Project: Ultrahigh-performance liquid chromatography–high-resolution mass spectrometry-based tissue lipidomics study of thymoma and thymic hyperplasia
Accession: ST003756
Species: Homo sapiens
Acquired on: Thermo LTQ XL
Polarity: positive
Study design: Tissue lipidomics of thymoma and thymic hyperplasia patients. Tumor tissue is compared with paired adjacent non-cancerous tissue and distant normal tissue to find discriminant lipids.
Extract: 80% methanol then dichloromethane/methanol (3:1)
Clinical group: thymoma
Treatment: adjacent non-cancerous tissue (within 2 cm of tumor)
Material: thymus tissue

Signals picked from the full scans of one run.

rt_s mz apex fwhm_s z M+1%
584 661.558 9.1e3 14 - -
584 628.509 7.9e3 18 1 56
584 429.160 7.1e3 10 - -
584 627.496 6.9e3 5 - -
584 787.680 6.2e3 7 - -
585 790.531 2.5e4 14 - -
585 820.617 2.0e4 11 1 39
585 196.856 1.6e4 7 - -
585 768.508 1.5e4 18 - -
585 788.540 1.2e4 42 - -
585 627.506 7.5e3 21 - -
585 768.453 7.4e3 13 - -
585 768.684 6.1e3 13 - -
586 768.665 8.3e3 15 - -
586 684.553 5.6e3 18 - -
586 768.413 5.0e3 9 - -
587 644.595 1.5e4 12 - -
587 961.749 7.3e3 27 - -
587 585.591 7.3e3 11 - -
587 687.573 7.2e3 13 - -
587 1034.860 5.7e3 6 - -
588 944.752 3.0e4 61 - -
588 688.585 1.8e4 20 1 46
588 942.736 1.5e4 25 1 59
588 609.602 9.5e3 11 - -
588 712.586 8.8e3 8 - -
588 635.617 5.5e3 16 - -
589 787.570 1.2e4 7 - -
589 882.602 1.0e4 16 1 48
589 919.739 9.0e3 47 - -
589 530.322 6.7e3 15 - -
589 758.568 5.1e3 52 - -
589 786.512 5.0e3 5 - -
590 786.537 1.1e4 4 - -
590 988.778 1.1e4 31 1 55
590 645.599 6.8e3 12 - -
591 784.583 4.6e4 13 1 47
591 768.522 2.4e4 7 - -
591 945.755 2.0e4 57 - -
591 947.770 1.8e4 20 - -
591 823.637 1.4e4 19 - -
591 966.796 5.3e3 13 - -
592 776.614 1.8e4 17 1 60
592 918.737 1.4e4 43 - -
592 624.553 5.3e3 10 - -
593 956.788 6.3e3 18 1 74
594 822.634 2.6e4 18 - -
595 973.786 1.9e4 21 - -
596 946.767 2.7e4 35 - -
596 826.629 8.2e3 13 1 47
597 970.767 2.2e4 18 1 53
597 640.622 7.1e3 15 1 50
597 836.693 5.0e3 24 - -
598 972.783 2.7e4 20 - -
598 144.101 7.8e3 14 - -
602 718.572 4.6e4 17 1 33
602 157.133 7.5e3 28 - -
602 776.557 5.6e3 14 - -
603 974.804 6.2e3 12 - -
605 522.595 1.2e4 18 1 25
605 986.762 5.7e3 29 - -
606 770.568 2.4e4 13 1 39
606 752.556 2.0e4 13 1 43
606 812.578 1.6e4 10 1 52
606 812.561 1.2e4 13 1 45
606 684.225 7.7e3 17 - -
606 744.501 6.1e3 10 - -
607 552.533 1.3e4 15 1 40
607 812.672 8.8e3 16 - -
607 744.604 7.4e3 14 - -
607 745.523 5.7e3 13 - -
608 766.533 1.5e4 15 1 39
608 603.496 9.2e3 16 - -
608 830.679 7.4e3 18 - -
608 812.732 6.2e3 10 - -
608 812.519 6.0e3 6 - -
609 689.195 1.0e4 16 1 25
609 744.489 6.2e3 10 - -
609 928.582 5.4e3 16 - -
609 861.522 4.9e3 22 - -
611 790.607 1.0e4 17 1 32
611 834.594 7.4e3 16 - -
611 203.156 5.9e3 16 - -
611 832.524 5.1e3 16 - -
611 829.675 1.6e4 19 - -
611 813.647 1.4e4 17 - -
611 715.230 7.2e3 17 - -
611 684.178 6.7e3 15 1 68
611 948.493 6.5e3 20 - -
611 954.772 5.9e3 13 1 66
612 812.583 2.4e4 12 1 50
612 812.653 2.3e4 17 1 47
612 860.519 8.5e3 20 - -
612 198.735 6.3e3 42 - -
612 603.518 6.3e3 18 - -
612 684.232 6.1e3 13 - -
612 813.676 5.1e3 12 - -
613 812.545 1.3e4 18 1 55
613 782.567 1.2e4 14 1 46
613 812.693 8.0e3 17 - -
613 605.520 6.3e3 15 1 52
613 926.741 5.1e3 8 - -
614 196.855 9.6e3 14 - -
614 812.538 9.6e3 55 1 76
614 790.609 6.6e3 5 - -
614 812.705 5.8e3 16 - -
615 816.571 1.4e4 57 - -
615 814.559 6.7e3 15 - -
616 835.614 1.5e4 36 - -
616 877.545 9.4e3 34 - -
616 273.493 8.3e3 21 - -
617 838.629 3.1e4 26 1 50
617 797.650 1.5e4 17 1 45
617 744.522 1.3e4 18 - -
618 812.642 1.9e4 9 - -
618 790.589 8.9e3 21 - -
620 803.657 6.3e3 33 1 59
621 605.513 6.8e3 10 - -
623 824.612 1.9e4 17 1 49
623 790.537 8.2e3 9 - -
623 721.573 5.5e3 7 - -
625 605.526 5.0e3 18 - -
626 771.635 1.2e4 19 1 54
626 114.065 7.2e3 54 - -
627 802.630 1.0e4 15 1 57
629 864.643 7.6e3 16 1 53
630 817.574 6.7e3 52 - -
630 746.629 6.4e3 9 - -
633 778.572 1.2e4 15 1 55
634 662.570 3.2e4 16 1 45
634 634.538 2.2e4 15 1 36
635 720.560 7.4e3 9 - -
635 746.636 7.0e3 21 - -
636 754.573 6.6e4 17 1 39
636 267.982 9.6e3 89 - -
637 822.634 3.1e4 22 1 53
638 734.568 4.9e4 18 - -
638 746.585 8.8e3 27 1 43
638 780.587 8.7e3 16 - -
638 550.626 5.4e3 37 - -
640 480.306 8.1e3 21 - -
641 660.554 4.7e4 16 1 31
641 612.554 3.5e4 18 1 38
641 502.291 1.8e4 16 1 21
641 584.523 1.6e4 19 1 31
641 774.624 1.3e4 17 1 33
641 802.651 9.7e3 24 - -
643 111.091 5.3e4 63 - -
646 141.138 1.7e4 52 - -
647 686.570 1.2e4 16 - -
648 714.601 1.6e4 15 1 43
648 688.603 5.2e3 12 - -
650 524.538 9.0e3 13 - -
650 770.596 6.8e3 23 1 54
651 964.778 8.3e3 34 - -
652 990.793 8.8e3 42 - -
652 240.180 5.6e3 64 - -
653 848.649 2.2e4 17 1 41
656 800.614 3.6e4 18 1 43
656 790.651 6.8e3 36 - -
657 752.557 6.9e4 14 1 35
658 139.122 3.1e4 90 - -
658 702.541 2.1e4 17 1 36
658 949.786 1.2e4 57 - -
658 185.164 9.9e3 46 - -
658 963.765 5.4e3 45 - -
659 838.665 7.3e3 16 1 44
659 196.850 7.1e3 15 - -
659 838.605 6.9e3 17 - -
661 948.783 2.5e4 50 - -
661 141.113 8.1e3 68 - -
661 828.668 6.1e3 16 - -
661 150.112 5.7e3 19 - -
661 950.798 5.4e3 44 1 67
663 550.554 2.4e4 13 1 35
663 157.133 1.3e4 65 - -
664 436.341 6.0e4 84 1 20
664 274.274 3.3e4 91 - -
664 732.551 2.4e4 18 - -
664 143.154 1.2e4 65 - -
664 798.635 1.1e4 23 1 49
664 595.611 8.0e3 17 1 50
665 324.216 2.1e4 68 - -
666 622.611 2.5e4 14 1 36
667 182.165 7.4e3 81 - -
668 130.158 1.6e4 69 - -
668 384.934 6.3e3 72 - -
668 847.686 5.8e3 17 - -
669 100.111 2.0e4 71 - -
669 733.554 8.8e3 19 - -
669 782.566 6.6e3 20 - -
670 145.169 6.3e4 89 - -
671 460.267 9.5e3 75 - -
671 151.096 5.6e3 59 - -
672 918.736 1.0e4 57 - -
672 196.853 6.4e3 9 - -
673 250.956 3.9e4 86 - -
674 663.475 6.1e3 19 - -
674 631.467 6.0e3 15 - -
676 760.584 5.3e4 16 1 36
